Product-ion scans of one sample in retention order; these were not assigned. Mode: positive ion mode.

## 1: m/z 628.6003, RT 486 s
{628.5963, 100} | {610.5883, 8} | {598.5803, 3} | {593.5303, 5} | {439.3755, 2} | {411.3540, 2} | {340.2908, 2} | {329.2911, 1} | {328.2968, 2} | {280.2664, 3} | {264.2675, 12} | {262.2516, 19} | {252.2712, 2} | {250.2517, 2}

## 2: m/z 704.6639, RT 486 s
{704.6646, 100} | {686.5811, 1} | {646.5912, 1} | {628.6077, 3} | {628.5860, 3} | {503.3158, 1} | {370.3619, 1} | {370.3442, 1} | {369.3531, 2} | {336.2300, 1} | {289.2855, 1} | {185.0766, 3} | {184.0733, 18} | {59.0642, 9}

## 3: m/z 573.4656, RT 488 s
{573.4634, 100} | {384.3152, 2} | {370.3584, 8} | {369.3454, 6} | {59.0642, 21}

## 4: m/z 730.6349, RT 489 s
{730.6396, 18} | {712.5924, 4} | {663.5577, 3} | {595.5024, 23} | {589.5333, 4} | {563.4738, 9} | {541.4529, 7} | {392.2873, 2} | {369.3486, 100} | {339.2783, 4} | {259.2434, 2} | {184.0721, 8} | {151.1540, 2} | {135.1154, 2}

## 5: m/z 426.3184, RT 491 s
{426.3196, 100} | {417.3146, 14} | {411.3358, 2} | {409.3887, 2} | {409.3043, 2} | {409.2039, 2} | {405.8210, 2} | {264.2711, 6} | {262.2515, 3} | {240.1478, 2} | {222.0231, 3} | {184.0742, 4} | {162.9449, 12} | {100.1130, 3}

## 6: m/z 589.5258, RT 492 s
{589.5239, 100} | {587.5683, 1} | {370.3493, 16} | {369.3510, 12} | {369.3371, 1} | {221.1165, 2} | {136.1180, 1} | {95.0847, 1} | {59.0627, 20}

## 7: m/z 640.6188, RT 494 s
{640.6218, 100} | {622.6132, 33} | {605.5673, 4} | {605.5380, 9} | {604.6097, 3} | {604.5934, 4} | {453.3935, 3} | {343.3157, 5} | {342.3051, 2} | {341.3095, 4} | {340.2905, 11} | {339.2872, 6} | {282.2698, 3} | {254.2561, 3}

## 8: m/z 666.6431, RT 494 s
{666.6415, 100} | {649.5615, 10} | {648.6290, 17} | {631.5539, 17} | {630.6150, 3} | {430.3757, 3} | {369.3398, 3} | {365.2956, 4} | {364.2932, 5} | {363.2893, 3} | {343.3135, 3} | {342.3045, 5} | {341.3012, 3} | {59.0641, 5}

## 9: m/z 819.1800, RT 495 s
{814.6824, 52} | {814.6565, 19} | {813.6798, 65} | {813.6075, 13} | {802.6871, 65} | {801.6810, 100} | {787.6608, 12} | {777.5898, 24} | {776.6043, 14} | {765.5842, 14} | {764.5867, 29} | {761.5978, 15} | {653.6146, 13} | {184.0725, 86}

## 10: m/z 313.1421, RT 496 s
{296.2228, 1} | {296.1730, 2} | {295.2216, 2} | {254.1488, 1} | {205.0871, 37} | {149.0237, 100} | {121.0219, 9} | {100.0383, 1} | {93.0322, 3} | {91.0557, 65} | {65.0428, 5} | {59.0668, 2}

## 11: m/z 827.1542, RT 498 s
{827.1575, 100} | {824.6890, 2} | {823.6812, 7} | {823.6492, 3} | {816.6731, 3} | {815.6892, 3} | {810.6361, 3} | {809.6848, 5} | {797.6198, 7} | {767.6116, 5} | {765.6164, 3} | {764.5941, 6} | {640.5959, 7} | {184.0733, 75}

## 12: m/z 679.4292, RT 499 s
{661.6279, 36} | {634.6041, 11} | {623.3969, 11} | {623.3661, 15} | {620.1389, 11} | {619.1809, 78} | {567.3038, 58} | {511.2654, 15} | {511.2346, 100} | {492.4141, 12} | {455.1713, 14} | {369.3421, 17} | {262.2506, 23} | {88.1145, 13}

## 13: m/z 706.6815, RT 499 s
{706.6829, 100} | {704.3665, 3} | {671.6457, 7} | {671.6072, 4} | {629.5328, 19} | {599.5038, 11} | {591.5803, 3} | {519.4304, 10} | {407.3014, 3} | {184.0712, 16} | {59.0644, 15}

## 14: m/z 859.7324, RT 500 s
{824.6772, 8} | {823.6691, 1} | {814.6993, 2} | {801.7537, 1} | {801.6791, 100} | {800.5411, 3} | {786.6094, 7} | {772.5892, 3} | {758.5630, 2} | {634.6332, 2} | {544.4420, 1} | {474.3753, 2} | {385.2690, 2} | {184.0721, 20}

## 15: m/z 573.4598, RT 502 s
{573.4585, 100} | {556.5345, 45} | {556.5135, 4} | {538.5281, 45} | {430.3839, 8} | {314.2896, 6} | {314.2758, 23} | {313.2810, 4} | {313.2708, 15} | {59.0642, 31}

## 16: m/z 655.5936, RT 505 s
{637.6276, 100} | {619.6176, 17} | {578.5256, 35} | {468.4150, 31} | {467.4082, 19} | {440.3848, 16} | {438.3627, 23} | {437.3637, 18} | {410.3385, 16} | {409.3328, 11} | {382.3061, 26} | {381.3037, 28} | {356.2837, 49} | {355.2809, 38}

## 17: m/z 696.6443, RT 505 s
{679.5399, 9} | {679.4250, 7} | {661.5625, 10} | {623.6039, 11} | {605.6022, 43} | {587.5898, 9} | {581.5410, 100} | {580.5477, 9} | {579.5334, 15} | {369.3486, 39} | {367.3349, 8} | {293.2112, 9} | {265.2729, 7} | {74.0985, 16}

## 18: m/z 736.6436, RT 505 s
{736.6376, 53} | {701.5622, 27} | {649.6313, 47} | {631.6154, 100} | {630.6125, 23} | {613.6017, 9} | {431.2730, 6} | {369.3509, 49} | {264.2704, 16} | {184.0729, 7} | {100.1130, 10} | {89.1163, 18} | {88.1132, 88} | {74.0976, 10}

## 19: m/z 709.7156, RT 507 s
{709.7148, 100} | {650.6196, 1} | {632.6231, 3} | {632.6000, 1} | {630.6246, 1} | {622.6115, 9} | {604.6022, 23} | {586.5926, 2} | {282.2774, 1} | {265.2625, 1} | {264.2686, 5} | {252.2650, 1} | {88.1138, 26} | {59.0648, 1}

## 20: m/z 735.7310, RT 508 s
{735.7298, 100} | {675.5734, 1} | {648.6273, 9} | {630.6157, 23} | {618.6131, 1} | {616.1688, 1} | {612.6050, 2} | {600.6163, 1} | {370.3579, 1} | {282.2814, 1} | {264.2684, 5} | {185.0789, 1} | {184.0733, 4} | {88.1136, 24}

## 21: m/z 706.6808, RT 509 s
{706.6777, 100} | {689.5668, 7} | {630.6071, 2} | {573.4881, 3} | {545.4620, 1} | {519.4435, 2} | {517.4229, 18} | {491.4015, 2} | {489.3922, 17} | {463.3839, 2} | {411.3462, 13} | {409.3334, 6} | {261.2230, 2} | {59.0637, 10}

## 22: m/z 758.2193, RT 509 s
{758.2188, 100} | {503.1069, 13} | {429.0858, 10} | {415.0348, 6} | {355.0684, 6} | {341.0176, 7} | {326.9657, 1} | {295.1048, 1} | {281.0503, 18} | {266.9996, 1} | {221.0838, 4} | {207.0315, 1} | {184.0726, 4} | {147.0660, 2}

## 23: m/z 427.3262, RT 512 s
{427.3257, 100} | {418.3582, 1} | {418.3230, 23} | {406.3212, 5} | {383.1677, 2} | {286.1909, 1} | {264.2696, 10} | {222.0163, 5} | {185.1089, 1} | {162.9475, 9} | {136.9308, 2} | {93.0701, 1} | {88.1168, 1} | {86.1017, 1}

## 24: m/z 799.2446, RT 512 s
{799.2465, 100} | {783.5392, 5} | {782.5553, 40} | {781.6382, 20} | {781.5532, 12} | {778.5997, 5} | {760.5867, 64} | {759.5681, 17} | {654.6094, 7} | {606.5486, 13} | {391.2734, 16} | {339.2869, 7} | {184.0727, 96} | {59.0601, 5}

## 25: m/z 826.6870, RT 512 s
{816.7012, 10} | {815.6960, 100} | {808.6980, 24} | {779.6044, 3} | {778.6023, 34} | {768.5892, 2} | {767.6096, 3} | {767.5854, 2} | {654.6138, 12} | {646.6461, 11} | {643.6169, 2} | {628.6369, 4} | {264.2686, 3} | {184.0721, 35}

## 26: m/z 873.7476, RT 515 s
{815.6960, 100} | {814.5660, 1} | {786.5981, 8} | {184.0731, 16}

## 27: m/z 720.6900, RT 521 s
{720.6924, 52} | {703.5627, 20} | {685.5573, 2} | {644.6281, 2} | {619.6175, 6} | {605.5487, 5} | {579.5327, 25} | {369.3492, 100} | {335.2209, 15} | {317.2099, 13} | {299.1993, 2} | {243.2098, 2} | {184.0722, 9} | {59.0638, 5}

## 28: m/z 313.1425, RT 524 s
{313.1417, 37} | {296.2234, 6} | {296.1663, 4} | {296.1213, 3} | {295.2064, 7} | {239.0725, 4} | {212.1057, 2} | {205.0845, 31} | {187.0334, 2} | {149.0224, 100} | {121.0276, 3} | {102.0933, 2} | {91.0543, 80} | {65.0408, 4}

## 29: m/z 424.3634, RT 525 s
{424.3576, 100} | {407.3317, 44} | {407.2803, 5} | {389.2392, 6} | {337.2256, 4} | {337.1621, 3} | {325.2852, 4} | {239.1474, 91} | {195.1245, 6} | {195.1150, 1} | {177.1088, 7} | {151.1027, 4} | {133.0849, 16} | {89.0595, 15}

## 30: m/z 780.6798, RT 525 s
{780.6725, 100} | {745.6194, 8} | {721.4724, 11} | {639.5717, 2} | {597.4799, 9} | {575.4916, 2} | {549.4821, 3} | {521.4550, 12} | {495.4337, 2} | {481.3846, 3} | {184.0724, 2} | {102.1291, 6} | {101.1089, 3} | {100.1123, 2}

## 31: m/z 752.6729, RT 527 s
{752.6635, 100} | {717.5830, 2} | {640.5035, 1} | {633.6226, 1} | {611.5239, 1} | {549.4812, 2} | {521.4583, 6} | {495.4384, 2} | {493.4256, 3} | {465.3856, 2} | {361.2742, 2} | {88.1137, 21} | {74.0984, 1} | {59.0646, 2}

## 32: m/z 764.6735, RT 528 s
{764.6700, 100} | {747.7175, 1} | {665.6730, 2} | {665.6432, 2} | {617.1876, 1} | {579.5367, 18} | {484.3610, 1} | {282.2811, 1} | {185.0738, 2} | {184.0732, 4} | {102.1289, 2} | {100.1123, 5} | {88.1152, 1} | {74.0985, 10}

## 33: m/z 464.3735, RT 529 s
{464.3697, 100} | {447.3494, 5} | {447.1187, 17} | {434.8408, 8} | {434.3367, 17} | {431.0892, 5} | {429.3672, 8} | {425.3251, 8} | {413.8141, 3} | {343.0099, 7} | {171.1358, 3} | {165.0897, 2} | {88.1096, 5} | {74.0980, 81}

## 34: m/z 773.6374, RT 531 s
{773.6343, 100} | {755.6494, 1} | {715.5679, 1} | {713.5492, 2} | {672.6201, 11} | {669.5423, 1} | {656.6454, 1} | {632.6478, 1} | {632.6202, 1} | {489.3746, 1} | {432.3450, 1} | {383.3270, 1} | {184.0726, 13} | {59.0635, 2}

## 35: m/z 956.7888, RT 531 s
{956.7885, 100} | {939.7486, 2} | {921.7869, 1} | {921.7476, 11} | {903.7331, 5} | {874.6722, 2} | {665.5115, 2} | {656.4968, 1} | {639.4966, 4} | {603.5300, 6} | {601.5154, 3} | {577.5151, 4} | {575.5022, 2} | {88.1131, 1}

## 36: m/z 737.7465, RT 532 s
{737.7466, 100} | {672.6257, 1} | {650.6437, 13} | {638.6397, 1} | {632.6307, 39} | {614.6217, 3} | {602.6156, 1} | {579.5346, 1} | {282.2764, 1} | {264.2681, 7} | {252.2678, 1} | {88.1134, 39}

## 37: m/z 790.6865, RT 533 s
{790.6837, 100} | {772.5577, 3} | {703.5579, 3} | {673.6189, 2} | {672.6271, 3} | {656.6463, 1} | {649.6353, 2} | {605.5515, 15} | {505.4191, 1} | {479.4035, 2} | {185.0775, 4} | {184.0732, 21} | {100.1120, 6} | {74.0984, 2}

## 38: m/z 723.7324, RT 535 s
{723.7325, 100} | {721.4037, 1} | {706.5003, 1} | {688.5719, 3} | {650.6427, 23} | {632.6285, 77} | {614.6216, 6} | {602.5328, 1} | {370.3537, 6} | {369.3523, 3} | {282.2771, 2} | {264.2684, 14} | {252.2719, 2} | {74.0987, 13}

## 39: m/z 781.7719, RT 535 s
{781.7670, 58} | {764.6585, 4} | {751.5449, 5} | {746.6373, 7} | {746.6191, 10} | {728.6055, 4} | {722.5386, 3} | {722.5150, 6} | {722.4821, 13} | {598.4817, 9} | {522.4534, 4} | {476.3248, 4} | {132.1377, 100} | {102.1285, 3}

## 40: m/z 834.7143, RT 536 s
{817.6822, 92} | {617.5085, 66} | {589.4794, 59} | {577.5143, 23} | {563.4655, 44} | {561.4523, 32} | {549.4822, 43} | {547.4653, 21} | {537.4496, 57} | {535.4332, 100} | {521.4540, 64} | {357.0671, 21} | {355.0712, 36} | {184.0723, 42}

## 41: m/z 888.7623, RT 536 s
{888.7546, 58} | {871.7358, 5} | {870.7426, 3} | {853.7237, 100} | {835.7151, 5} | {787.6030, 3} | {601.5125, 3} | {599.5002, 9} | {597.4868, 10} | {591.4929, 3} | {575.5004, 10} | {573.4855, 11} | {571.4724, 6} | {261.2225, 3}

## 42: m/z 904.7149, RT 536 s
{887.7305, 27} | {887.5757, 2} | {869.7162, 10} | {851.7125, 1} | {817.7056, 4} | {631.4918, 100} | {613.4805, 1} | {605.4762, 83} | {577.5173, 58} | {551.5022, 2} | {293.2113, 20} | {275.2001, 2} | {184.0734, 13}

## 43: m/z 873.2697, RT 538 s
{873.2637, 64} | {856.7112, 6} | {855.7188, 2} | {838.6792, 5} | {837.6623, 2} | {815.6959, 6} | {786.5945, 100} | {785.5942, 2} | {758.5530, 1} | {599.4951, 3} | {576.4696, 2} | {573.4405, 2} | {184.0724, 10} | {59.0639, 4}

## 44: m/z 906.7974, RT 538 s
{889.7372, 42} | {871.7295, 43} | {633.4978, 100} | {632.4947, 74} | {631.4899, 19} | {615.4965, 22} | {607.4813, 64} | {606.4789, 57} | {605.4753, 15} | {589.4803, 17} | {579.5247, 47} | {578.5203, 41} | {577.5168, 55} | {293.2099, 16}

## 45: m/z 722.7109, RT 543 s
{722.7115, 100} | {704.6888, 13} | {575.4988, 6} | {561.4838, 12} | {533.4519, 7} | {519.4423, 10} | {505.4253, 19} | {491.4120, 7} | {481.4183, 7} | {463.3770, 8} | {439.3795, 10} | {425.3603, 31} | {423.3552, 10} | {59.0638, 9}

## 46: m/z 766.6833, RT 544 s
{766.6849, 100} | {625.5143, 1} | {581.5426, 1} | {566.4315, 1} | {542.4286, 1} | {541.4140, 1} | {520.4503, 1} | {486.3663, 1} | {184.0729, 2} | {102.1287, 1} | {100.1130, 18} | {88.1139, 2} | {83.0862, 1} | {74.0980, 1}

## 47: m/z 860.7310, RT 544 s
{860.7248, 100} | {843.7034, 70} | {825.6879, 5} | {615.4993, 13} | {603.5264, 4} | {601.5135, 3} | {589.4802, 10} | {587.4636, 23} | {575.5043, 11} | {563.4693, 14} | {561.4515, 17} | {549.4865, 31} | {541.4200, 4} | {277.2154, 5}

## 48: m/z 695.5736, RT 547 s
{695.5693, 54} | {678.5066, 2} | {580.5356, 100} | {408.2547, 2} | {407.2523, 2} | {369.3532, 15} | {327.2412, 1} | {309.2375, 1} | {253.2501, 1}

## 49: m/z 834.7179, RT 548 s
{834.7070, 100} | {817.6852, 8} | {775.5212, 4} | {761.5941, 4} | {651.5270, 6} | {603.5390, 8} | {577.5154, 9} | {575.5010, 40} | {561.4496, 7} | {549.4825, 13} | {547.4667, 5} | {545.4581, 4} | {535.4319, 7} | {184.0723, 10}

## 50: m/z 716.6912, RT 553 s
{716.6910, 100} | {59.0637, 29}

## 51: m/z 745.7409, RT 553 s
{745.7358, 100} | {604.5479, 1} | {184.0747, 2} | {88.1137, 77} | {88.0773, 7}

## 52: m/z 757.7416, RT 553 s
{757.7412, 100} | {755.3066, 1} | {697.5833, 11} | {696.5904, 1} | {397.2975, 1} | {338.2446, 3} | {337.2391, 4} | {184.0751, 1} | {100.1131, 29} | {83.0870, 2} | {55.0580, 1}

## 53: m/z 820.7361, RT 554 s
{803.6808, 15} | {779.5627, 16} | {762.6000, 14} | {760.6025, 90} | {759.5726, 14} | {743.6119, 19} | {700.5804, 35} | {680.6085, 36} | {635.3737, 15} | {577.5289, 14} | {184.0739, 49} | {102.1293, 100} | {101.1096, 18} | {100.1123, 35}

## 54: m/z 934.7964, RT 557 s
{917.7428, 100} | {899.7648, 68} | {635.5167, 62} | {634.5110, 58} | {633.4995, 88} | {632.4951, 54} | {617.5197, 31} | {615.4979, 42} | {607.5587, 39} | {606.5557, 32} | {605.5483, 76} | {599.4961, 25} | {533.4188, 31} | {88.1136, 31}

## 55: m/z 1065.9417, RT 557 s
{1048.8666, 35} | {895.7614, 6} | {783.5901, 8} | {767.6043, 24} | {675.6660, 45} | {640.6301, 95} | {639.3088, 9} | {391.2857, 100} | {360.3550, 10} | {310.3008, 13} | {308.3000, 8} | {279.1628, 16} | {167.0415, 8} | {149.0223, 9}

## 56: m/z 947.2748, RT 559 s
{947.2804, 100} | {912.7773, 1} | {887.6144, 1} | {865.6987, 1} | {862.5171, 1} | {860.6945, 1} | {837.6675, 1} | {835.6627, 2} | {793.6227, 4} | {690.5098, 1} | {647.4891, 1} | {604.5423, 1} | {102.1288, 2} | {59.0634, 4}

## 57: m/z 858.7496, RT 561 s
{858.7432, 100} | {841.6855, 2} | {793.5525, 2} | {763.5032, 1} | {601.5145, 4} | {599.4985, 11} | {575.4964, 1} | {573.4847, 2} | {571.4718, 1} | {561.4476, 1} | {547.4692, 6} | {184.0737, 1} | {88.1135, 24} | {88.0768, 1}

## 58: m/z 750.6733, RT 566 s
{750.6655, 100} | {563.4996, 5} | {549.4816, 4} | {533.4517, 3} | {521.4531, 5} | {509.4559, 3} | {507.4354, 2} | {493.4214, 6} | {479.4090, 2} | {477.3906, 2} | {465.3895, 2} | {453.3902, 2} | {451.3789, 4} | {88.1134, 15}

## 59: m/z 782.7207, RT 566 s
{782.7153, 100} | {747.6171, 1} | {723.4996, 1} | {599.4896, 1} | {551.4993, 6} | {523.4671, 4} | {495.4362, 2} | {184.0721, 12} | {88.1139, 58} | {88.0778, 1}

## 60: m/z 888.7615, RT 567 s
{888.7540, 100} | {871.7341, 97} | {853.7237, 6} | {787.6047, 3} | {615.4955, 59} | {601.5155, 7} | {597.4845, 2} | {591.4941, 11} | {589.4789, 40} | {577.5159, 32} | {575.4998, 18} | {573.4825, 3} | {567.4382, 3} | {277.2152, 11}

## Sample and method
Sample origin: Homo sapiens
Material: postmortem serum
Method: positive mode
Clinical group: control (non-SIDS death)
Title: Metabolomics Workbench ST000673 - GNPS - Lipidomics in (SIDS) Sudden Infant Death Syndrome
Accession: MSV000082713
